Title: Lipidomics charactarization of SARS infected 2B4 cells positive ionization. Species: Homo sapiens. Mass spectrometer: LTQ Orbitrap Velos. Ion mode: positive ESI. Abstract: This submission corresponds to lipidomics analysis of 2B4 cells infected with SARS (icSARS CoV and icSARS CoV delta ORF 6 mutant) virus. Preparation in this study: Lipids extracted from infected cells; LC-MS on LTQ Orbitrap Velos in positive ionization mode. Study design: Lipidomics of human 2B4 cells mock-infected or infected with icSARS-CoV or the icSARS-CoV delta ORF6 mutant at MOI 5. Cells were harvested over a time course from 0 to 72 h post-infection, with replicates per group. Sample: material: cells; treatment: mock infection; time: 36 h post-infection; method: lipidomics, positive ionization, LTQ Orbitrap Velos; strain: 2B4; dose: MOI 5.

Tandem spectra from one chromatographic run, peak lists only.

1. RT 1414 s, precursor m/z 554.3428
- Top (above 60% of base peak): 537.340
- High (25-60%): 295.170
- Mid (5-25%): 270.236 304.336 344.182 413.279 536.389
- Low (below 5%): 372.232 498.321

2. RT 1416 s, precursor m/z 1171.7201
- Top (above 60% of base peak): 1153.871
- High (25-60%): 556.601 1154.940
- Mid (5-25%): 538.586 718.711 880.690 901.674 1019.813 1136.710 1171.733
- Low (below 5%): 341.374 845.739

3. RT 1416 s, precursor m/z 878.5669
- Top (above 60% of base peak): 184.072
- Mid (5-25%): 100.895 120.862 185.960 252.195 260.734 270.123 286.989 305.047 328.909 339.205 507.961 527.287 563.216 592.033 603.272 663.365 767.386 854.729 874.570
- Low (below 5%): 90.938 119.060

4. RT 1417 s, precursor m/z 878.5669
- Top (above 60% of base peak): 749.405
- High (25-60%): 693.384 731.517
- Mid (5-25%): 527.269 619.547 637.382 675.475 787.500 805.574 843.632 860.616 861.600
- Low (below 5%): 583.448

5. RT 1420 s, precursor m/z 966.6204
- Top (above 60% of base peak): 837.507 893.534
- High (25-60%): 819.512 875.570
- Mid (5-25%): 894.151 931.624 949.621
- Low (below 5%): 836.896

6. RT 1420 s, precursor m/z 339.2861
- Top (above 60% of base peak): 95.085 97.101 121.100 135.116 339.289
- High (25-60%): 93.069 107.085 109.100 123.116 149.131 283.167
- Mid (5-25%): 97.064 111.080 111.116 125.095 139.111 163.147 227.105 282.158 311.235 323.198 324.202

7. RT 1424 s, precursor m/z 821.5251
- Top (above 60% of base peak): 339.287
- High (25-60%): 184.072 219.172
- Mid (5-25%): 95.084 183.099 185.075 221.115 265.250 283.239 293.225 311.234 367.259 385.271 483.241 649.513
- Low (below 5%): 129.054 135.115 269.223 403.279

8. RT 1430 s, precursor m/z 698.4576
- Top (above 60% of base peak): 625.323 681.490
- Mid (5-25%): 518.509 536.503 569.301 600.591 607.369 663.523 668.499 680.700
- Low (below 5%): 284.219 564.473 638.426

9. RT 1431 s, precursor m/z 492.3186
- Top (above 60% of base peak): 474.346
- High (25-60%): 338.307
- Mid (5-25%): 436.236 475.304

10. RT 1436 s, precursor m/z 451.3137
- Top (above 60% of base peak): 351.203 415.315
- Mid (5-25%): 233.152 296.321 299.117 315.227 369.189 381.214 395.255 413.299 421.281 433.280
- Low (below 5%): 219.173 269.126

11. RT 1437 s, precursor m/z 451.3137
- Top (above 60% of base peak): 351.208 415.325
- High (25-60%): 381.201 395.264 433.329
- Mid (5-25%): 233.148 339.190 369.193 394.281 413.365 416.399 421.302 423.338 432.341 434.370
- Low (below 5%): 352.246

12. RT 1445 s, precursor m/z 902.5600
- Top (above 60% of base peak): 884.594
- Mid (5-25%): 585.446 642.656 685.477 717.642 858.824 860.121 866.657 867.645 885.576
- Low (below 5%): 184.063 357.230 603.685 613.386 623.631 846.768

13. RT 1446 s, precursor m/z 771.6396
- Top (above 60% of base peak): 184.072
- Mid (5-25%): 185.075 195.001
- Low (below 5%): 120.964 339.289 433.226

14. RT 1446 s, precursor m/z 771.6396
- Top (above 60% of base peak): 753.491
- High (25-60%): 184.002 754.528
- Mid (5-25%): 185.031 364.208 365.293 407.235 408.303 431.216 432.267 433.333 459.190 460.309 461.275 599.551 617.553 629.798 630.677 673.542 711.523 735.573 736.527

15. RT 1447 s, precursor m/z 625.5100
- Top (above 60% of base peak): 337.201
- High (25-60%): 281.125 338.194
- Mid (5-25%): 140.973 282.115 313.253 314.266 315.267 339.264 341.291 368.277 607.468
- Low (below 5%): 239.180 332.306 369.254 569.463

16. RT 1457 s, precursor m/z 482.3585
- Top (above 60% of base peak): 465.300
- Mid (5-25%): 259.106 409.248 426.258 464.345
- Low (below 5%): 465.951

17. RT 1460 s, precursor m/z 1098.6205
- Top (above 60% of base peak): 833.490
- High (25-60%): 549.349 857.471
- Mid (5-25%): 289.141 573.348 793.392 909.521 983.526 1081.644
- Low (below 5%): 777.589

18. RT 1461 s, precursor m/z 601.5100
- Top (above 60% of base peak): 313.257 314.248
- High (25-60%): 315.256
- Mid (5-25%): 269.190 270.199
- Low (below 5%): 271.180

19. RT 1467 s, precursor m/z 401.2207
- Top (above 60% of base peak): 345.167
- Mid (5-25%): 383.299

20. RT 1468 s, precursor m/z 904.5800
- Top (above 60% of base peak): 286.914 886.588
- High (25-60%): 887.692
- Mid (5-25%): 287.988 503.472 644.606 646.508 648.403 668.511 738.448 839.307 844.598 848.606 850.594 868.602 875.644
- Low (below 5%): 268.915 626.616 701.616 860.776 869.702 874.618

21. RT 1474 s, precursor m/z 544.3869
- Top (above 60% of base peak): 488.297 526.409 527.363
- High (25-60%): 509.419 525.592
- Mid (5-25%): 183.980 257.174 270.235 288.326 298.281 316.349 332.343 383.179 401.149 414.322 457.343 470.196 484.403 487.335 498.452 508.461 535.751

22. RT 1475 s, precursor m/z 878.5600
- Top (above 60% of base peak): 860.585
- High (25-60%): 510.446 594.394 861.606
- Mid (5-25%): 183.975 286.984 492.375 579.507 603.655 621.568 640.477 693.552 712.455 748.663 749.612 818.669 819.706 822.599 834.603 842.616 843.587
- Low (below 5%): 599.548

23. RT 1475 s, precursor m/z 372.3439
- Top (above 60% of base peak): 270.274
- High (25-60%): 129.064 283.239

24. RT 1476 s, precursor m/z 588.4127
- Top (above 60% of base peak): 132.065 571.328
- High (25-60%): 570.407
- Mid (5-25%): 392.291 447.457 532.277 544.462 552.549 553.496 579.291
- Low (below 5%): 313.289 341.249 342.346 441.391 476.261

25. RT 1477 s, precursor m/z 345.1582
- Top (above 60% of base peak): 298.254
- High (25-60%): 299.259
- Mid (5-25%): 288.277 289.119 327.233
- Low (below 5%): 326.282

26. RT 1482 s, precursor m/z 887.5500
- Top (above 60% of base peak): 627.542
- High (25-60%): 626.542
- Mid (5-25%): 625.524 869.621

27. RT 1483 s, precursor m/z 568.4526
- Top (above 60% of base peak): 281.132
- High (25-60%): 195.051 358.203 550.453 551.385
- Mid (5-25%): 167.052 225.147 237.059 270.227 280.150 298.275 314.335 332.282 411.412 506.427 512.412 520.508 524.483
- Low (below 5%): 137.036 284.301

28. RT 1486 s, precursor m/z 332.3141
- Top (above 60% of base peak): 122.053 284.354 314.257
- High (25-60%): 315.182
- Mid (5-25%): 195.016 196.139 240.293 275.075 276.198 285.197 288.338 296.293 297.202
- Low (below 5%): 91.124 241.273 262.195 290.339

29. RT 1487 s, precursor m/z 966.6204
- Top (above 60% of base peak): 781.419 819.494 837.568 841.658 897.635 931.609
- High (25-60%): 259.131 545.240 763.441 785.489 803.478 859.513 875.629
- Mid (5-25%): 489.212 527.285 639.465 725.460 893.630 903.653 915.654 948.656 949.591

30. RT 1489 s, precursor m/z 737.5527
- Top (above 60% of base peak): 263.310 475.276 719.607
- High (25-60%): 184.108 552.586 601.533 720.571 728.893
- Mid (5-25%): 227.279 245.225 255.284 301.272 303.364 319.223 350.391 455.313 541.490 583.648 639.692 681.504 701.600 707.519

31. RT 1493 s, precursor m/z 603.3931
- Top (above 60% of base peak): 465.775
- Mid (5-25%): 313.209
- Low (below 5%): 457.203

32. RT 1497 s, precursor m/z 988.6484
- Top (above 60% of base peak): 313.213 513.344 713.448
- Mid (5-25%): 401.211 841.514
- Low (below 5%): 255.096 714.101

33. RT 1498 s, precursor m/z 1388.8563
- Top (above 60% of base peak): 513.302 713.468 913.627 1113.659
- High (25-60%): 313.222
- Mid (5-25%): 401.186 455.261 529.400 601.335 801.554 929.498 1041.701 1241.825
- Low (below 5%): 841.657 855.616 1001.606

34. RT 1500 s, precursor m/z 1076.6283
- Top (above 60% of base peak): 513.368 601.346 713.493 801.485 913.601 1041.630
- High (25-60%): 313.230 401.201
- Mid (5-25%): 255.220 455.365 529.286 729.343 841.630 929.577 1058.732 1059.689
- Low (below 5%): 314.274 984.661

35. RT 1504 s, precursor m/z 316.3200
- Top (above 60% of base peak): 297.278 298.263
- Mid (5-25%): 260.132 296.287
- Low (below 5%): 259.151

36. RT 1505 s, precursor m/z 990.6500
- Top (above 60% of base peak): 514.374 714.504 715.488
- High (25-60%): 313.220 314.211 513.368 515.369
- Mid (5-25%): 255.105 315.217 401.194 402.200 713.510 843.542 973.631

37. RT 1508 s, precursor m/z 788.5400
- Top (above 60% of base peak): 313.208 513.330
- Mid (5-25%): 603.533 641.391 771.528

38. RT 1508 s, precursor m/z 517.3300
- Top (above 60% of base peak): 404.203 405.206
- High (25-60%): 461.269
- Mid (5-25%): 347.138 348.141 349.144 403.199 460.265 517.332

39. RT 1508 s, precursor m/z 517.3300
- Top (above 60% of base peak): 460.293 461.235
- Mid (5-25%): 404.206 459.300
- Low (below 5%): 405.211

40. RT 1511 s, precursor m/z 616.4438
- Top (above 60% of base peak): 598.440 599.386 607.357
- High (25-60%): 328.286 341.259 560.293 581.385 608.044
- Mid (5-25%): 270.317 298.277 327.247 329.320 342.385 343.202 453.406 459.431 515.381 556.392 570.324 573.489 580.460 597.764

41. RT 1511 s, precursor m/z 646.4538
- Top (above 60% of base peak): 132.102 628.556 629.464
- High (25-60%): 611.259
- Mid (5-25%): 184.021 367.354 381.307 399.312 420.343 437.495 483.436 503.274 505.368 535.525 553.413 554.564 586.456 590.397 591.484 627.805 637.421 638.194

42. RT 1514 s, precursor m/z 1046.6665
- Top (above 60% of base peak): 1028.721
- High (25-60%): 1011.583 1029.571
- Mid (5-25%): 302.378 428.949 790.798 799.289 816.317 844.544 905.726 910.906 913.846 917.715 921.754 923.687 965.570 973.728 983.933 985.729 986.900 1010.857 1043.299

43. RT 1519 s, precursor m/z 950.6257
- Top (above 60% of base peak): 765.390 821.466
- Mid (5-25%): 709.364 747.434 803.485 859.608 877.519 915.601

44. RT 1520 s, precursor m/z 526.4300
- Top (above 60% of base peak): 507.484
- High (25-60%): 508.467
- Mid (5-25%): 270.264 271.262

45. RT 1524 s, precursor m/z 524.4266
- Top (above 60% of base peak): 506.438
- High (25-60%): 270.255 507.445
- Mid (5-25%): 281.115 342.204
- Low (below 5%): 195.075

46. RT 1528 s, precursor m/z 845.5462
- Top (above 60% of base peak): 184.072
- Mid (5-25%): 120.965 185.075 261.035 269.224 283.016 287.234 387.285 407.249 585.521
- Low (below 5%): 339.283 459.247

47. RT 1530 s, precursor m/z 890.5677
- Top (above 60% of base peak): 872.620
- Mid (5-25%): 283.064 286.898 505.291 506.327 548.608 599.537 609.599 629.721 630.629 631.597 705.492 799.293 817.472 834.524 854.738 855.525 861.624 873.531 879.244 881.949
- Low (below 5%): 184.022

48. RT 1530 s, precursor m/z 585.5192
- Top (above 60% of base peak): 269.183
- High (25-60%): 203.124 297.123 298.154
- Mid (5-25%): 131.038 157.016 171.051 185.117 187.095 201.182 213.085 225.166 241.101 263.227 271.187 281.215 287.184 299.236 343.232 353.279 529.304 567.417

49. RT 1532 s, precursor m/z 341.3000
- Top (above 60% of base peak): 285.228
- High (25-60%): 267.237
- Mid (5-25%): 81.059 83.084 95.092 97.103 109.067 111.072 123.072 137.100 151.095 248.234 249.229 265.291 266.233 284.167 323.238
- Low (below 5%): 125.090 165.133

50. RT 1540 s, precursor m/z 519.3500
- Top (above 60% of base peak): 388.208 389.212 445.274
- High (25-60%): 387.205 406.218 407.222 444.270 462.281 463.285 519.350
- Mid (5-25%): 331.143 332.147 333.149 405.215 443.267
- Low (below 5%): 461.278

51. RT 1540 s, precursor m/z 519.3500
- Top (above 60% of base peak): 462.313
- High (25-60%): 463.230
- Mid (5-25%): 444.316 461.473 500.349
- Low (below 5%): 406.256

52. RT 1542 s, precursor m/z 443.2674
- Top (above 60% of base peak): 387.205 443.266
- Mid (5-25%): 298.308 331.143

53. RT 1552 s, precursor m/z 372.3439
- Top (above 60% of base peak): 270.244 372.349
- High (25-60%): 129.039
- Mid (5-25%): 316.266
- Low (below 5%): 283.219

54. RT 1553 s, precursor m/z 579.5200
- Top (above 60% of base peak): 265.227 266.223
- High (25-60%): 239.209 240.194 267.242 322.279
- Mid (5-25%): 123.047 135.066 137.079 149.069 151.078 165.125 241.185 247.234 248.212 249.189 321.270 323.278 504.522 505.515 523.401 561.466

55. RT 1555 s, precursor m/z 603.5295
- Top (above 60% of base peak): 265.166 603.526
- Mid (5-25%): 247.173 321.222 529.493
- Low (below 5%): 135.037 149.040 163.078 547.428

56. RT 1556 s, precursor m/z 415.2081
- Top (above 60% of base peak): 119.050
- High (25-60%): 295.082
- Mid (5-25%): 126.960 277.053 397.316
- Low (below 5%): 132.996

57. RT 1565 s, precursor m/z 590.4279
- Top (above 60% of base peak): 573.400
- Mid (5-25%): 313.233 314.217 420.200 476.291 572.430
- Low (below 5%): 303.232 475.343 534.460 544.494

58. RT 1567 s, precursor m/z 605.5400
- Top (above 60% of base peak): 605.538
- High (25-60%): 265.208 266.222
- Mid (5-25%): 247.199 248.188 267.209 321.247 322.252 530.516 531.507
- Low (below 5%): 135.047 149.045 151.077 163.077 165.104 249.203 323.240 548.544 549.440 587.463 588.410

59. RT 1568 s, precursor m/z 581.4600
- Top (above 60% of base peak): 581.456
- High (25-60%): 270.277 271.280
- Mid (5-25%): 563.445
- Low (below 5%): 237.110 337.197 338.201 371.043

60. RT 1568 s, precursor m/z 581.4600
- Top (above 60% of base peak): 270.220
- High (25-60%): 271.216 563.456
- Mid (5-25%): 337.158 371.002 525.304 562.473

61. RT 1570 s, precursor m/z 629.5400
- Top (above 60% of base peak): 341.315 342.277
- High (25-60%): 343.260
- Mid (5-25%): 269.192 270.193 629.539

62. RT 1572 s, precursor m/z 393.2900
- Top (above 60% of base peak): 281.136 337.190 375.288
- High (25-60%): 148.965 149.971 280.144
- Mid (5-25%): 113.115 114.123 151.007 167.073 168.003 261.255 262.123 263.095 279.139 319.229 347.178 349.242 351.236 357.368 365.339 376.341

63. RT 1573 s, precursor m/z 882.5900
- Top (above 60% of base peak): 864.571
- High (25-60%): 622.589 865.578
- Mid (5-25%): 184.023 282.968 287.008 522.435 571.470 621.521 623.626 697.497 784.528 838.536 846.505 847.652 854.599
- Low (below 5%): 508.470 572.446 686.525 687.655
